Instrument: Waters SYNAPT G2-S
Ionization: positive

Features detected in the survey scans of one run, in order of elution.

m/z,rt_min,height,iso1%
407.334,16.48,6.8e2,-
759.559,16.48,6.4e2,-
523.598,16.48,6.4e2,-
284.295,16.48,6.0e2,-
839.628,16.48,5.5e2,-
688.514,16.48,5.0e2,-
638.606,16.48,4.9e2,-
149.045,16.48,4.9e2,-
354.286,16.48,4.7e2,-
822.740,16.54,1.2e3,-
415.254,16.54,9.3e2,-
105.033,16.54,3.9e2,-
399.249,16.62,9.7e2,-
710.209,16.62,8.6e2,-
750.511,16.62,8.4e2,-
607.389,16.62,8.0e2,-
792.705,16.62,7.0e2,-
284.048,16.62,6.9e2,-
388.251,16.62,5.0e2,-
551.327,16.62,4.9e2,-
236.165,16.62,4.6e2,-
764.533,16.68,1.2e3,58
843.682,16.68,1.1e3,-
607.384,16.68,8.0e2,-
380.293,16.68,7.9e2,-
520.135,16.68,7.0e2,-
253.191,16.68,7.0e2,-
231.249,16.68,6.2e2,-
760.589,16.68,6.1e2,-
663.627,16.68,5.5e2,-
149.060,16.68,5.3e2,-
578.123,16.68,5.0e2,-
474.997,16.68,4.9e2,-
764.213,16.76,1.3e3,41
297.216,16.76,1.0e3,-
234.184,16.76,7.9e2,-
600.465,16.76,7.7e2,-
499.151,16.76,5.1e2,-
224.175,16.76,4.1e2,-
206.117,16.82,1.3e3,-
261.196,16.82,8.5e2,-
768.703,16.82,6.5e2,-
732.532,16.82,4.8e2,-
223.180,16.82,3.9e2,-
195.184,16.90,1.3e3,-
796.731,16.90,9.9e2,-
849.766,16.90,6.6e2,-
487.500,16.90,6.5e2,-
374.341,16.90,5.7e2,-
459.277,16.90,5.4e2,-
584.475,16.90,4.9e2,-
604.534,16.90,4.5e2,-
325.329,16.90,4.4e2,-
285.290,16.90,4.4e2,-
181.157,16.90,4.0e2,-
224.127,16.96,8.3e2,-
102.091,16.96,7.8e2,-
782.715,16.96,7.6e2,-
710.193,16.96,7.5e2,-
121.040,16.96,6.1e2,-
259.282,16.96,5.7e2,-
496.417,16.96,5.0e2,-
297.298,16.96,4.7e2,-
151.097,16.96,4.6e2,-
400.251,16.96,3.6e2,-
792.668,17.02,9.4e2,-
475.001,17.02,6.6e2,-
801.632,17.02,6.5e2,-
780.701,17.02,6.2e2,-
359.065,17.02,5.6e2,-
468.383,17.02,4.8e2,-
400.357,17.02,3.8e2,-
343.291,17.10,9.2e2,-
226.143,17.10,8.3e2,-
256.263,17.10,8.1e2,-
836.761,17.10,8.0e2,-
355.219,17.10,5.8e2,-
264.196,17.10,5.6e2,-
831.666,17.10,5.6e2,-
153.091,17.10,5.1e2,-
279.206,17.10,5.0e2,-
213.240,17.10,3.9e2,-
172.169,17.10,3.7e2,-
552.633,17.16,1.0e3,-
831.691,17.16,9.8e2,-
512.412,17.16,9.0e2,-
238.182,17.16,8.0e2,-
328.211,17.16,7.8e2,-
843.669,17.16,7.7e2,-
839.642,17.16,5.9e2,-
282.206,17.16,5.6e2,-
402.361,17.16,4.8e2,-
234.147,17.16,4.5e2,-
323.198,17.24,1.0e3,-
283.262,17.24,1.0e3,-
608.379,17.24,7.1e2,-
299.161,17.24,7.1e2,-
797.737,17.24,7.1e2,-
252.195,17.24,6.2e2,-
732.545,17.24,6.0e2,-
347.311,17.24,5.4e2,-
820.744,17.24,5.4e2,-
149.045,17.24,5.1e2,-
311.270,17.24,4.1e2,-
220.134,17.24,3.8e2,-
766.683,17.24,3.7e2,-
340.392,17.24,3.5e2,-
415.252,17.30,1.4e3,-
751.527,17.30,9.1e2,-
809.734,17.30,5.0e2,-
427.306,17.30,4.8e2,-
357.208,17.30,4.3e2,-
832.630,17.30,4.1e2,-
765.526,17.30,3.6e2,-
608.385,17.38,1.1e3,-
556.440,17.38,1.0e3,-
750.511,17.38,1.0e3,-
652.407,17.38,9.4e2,-
239.148,17.38,8.7e2,-
834.748,17.38,7.7e2,-
540.444,17.38,7.3e2,-
374.339,17.38,5.0e2,-
813.600,17.38,4.2e2,-
400.983,17.44,1.1e3,-
723.516,17.44,9.3e2,-
793.704,17.44,8.1e2,-
280.188,17.44,7.9e2,-
577.123,17.44,6.9e2,-
752.634,17.44,6.5e2,-
401.236,17.44,5.9e2,-
235.181,17.44,5.3e2,-
563.071,17.44,4.7e2,-
666.605,17.44,4.6e2,-
376.257,17.44,4.2e2,-
764.214,17.50,1.2e3,91
432.278,17.50,9.0e2,-
600.467,17.50,8.5e2,-
324.199,17.50,6.8e2,-
224.166,17.50,6.6e2,-
221.138,17.50,5.7e2,-
255.232,17.50,5.2e2,-
327.073,17.50,5.1e2,-
162.091,17.50,4.5e2,-
101.060,17.50,4.0e2,-
519.136,17.58,1.2e3,-
238.180,17.58,8.1e2,-
290.174,17.58,7.4e2,-
212.164,17.58,7.2e2,-
815.640,17.58,7.1e2,-
751.517,17.58,7.0e2,-
820.727,17.58,6.9e2,-
369.428,17.58,5.6e2,-
239.176,17.58,5.2e2,-
254.139,17.58,4.8e2,-
506.101,17.58,4.4e2,-
521.453,17.58,4.2e2,-
167.117,17.58,3.7e2,-
228.231,17.58,3.0e2,-
522.596,17.64,1.4e3,-
309.188,17.64,9.2e2,-
539.161,17.64,8.2e2,-
224.164,17.64,7.9e2,-
615.177,17.64,6.3e2,-
575.497,17.64,5.4e2,-
551.325,17.64,5.3e2,-
759.563,17.64,5.3e2,-
760.573,17.64,5.3e2,-
672.522,17.64,5.3e2,-
784.486,17.64,4.7e2,-
435.363,17.64,4.4e2,-
570.594,17.64,4.0e2,-
252.208,17.64,3.9e2,-
315.178,17.64,3.7e2,-
364.314,17.64,3.6e2,-
227.201,17.72,1.1e3,-
371.325,17.72,1.0e3,-
711.205,17.72,6.5e2,-
753.232,17.72,6.4e2,-
628.495,17.72,5.8e2,-
175.133,17.72,5.6e2,-
267.205,17.72,5.6e2,-
324.230,17.72,5.5e2,-
305.184,17.72,5.5e2,-
832.689,17.72,4.9e2,-
764.521,17.72,4.4e2,-
746.556,17.72,3.9e2,-
786.596,17.78,1.3e3,-
763.227,17.78,1.2e3,-
311.204,17.78,1.1e3,-
209.012,17.78,9.7e2,-
327.077,17.78,8.3e2,-
328.204,17.78,6.1e2,-
436.357,17.78,5.2e2,-
147.066,17.78,5.0e2,-
170.116,17.78,4.1e2,-
323.196,17.86,1.4e3,-
307.200,17.86,1.0e3,-
822.757,17.86,7.6e2,-
838.783,17.86,6.6e2,-
270.314,17.86,5.9e2,-
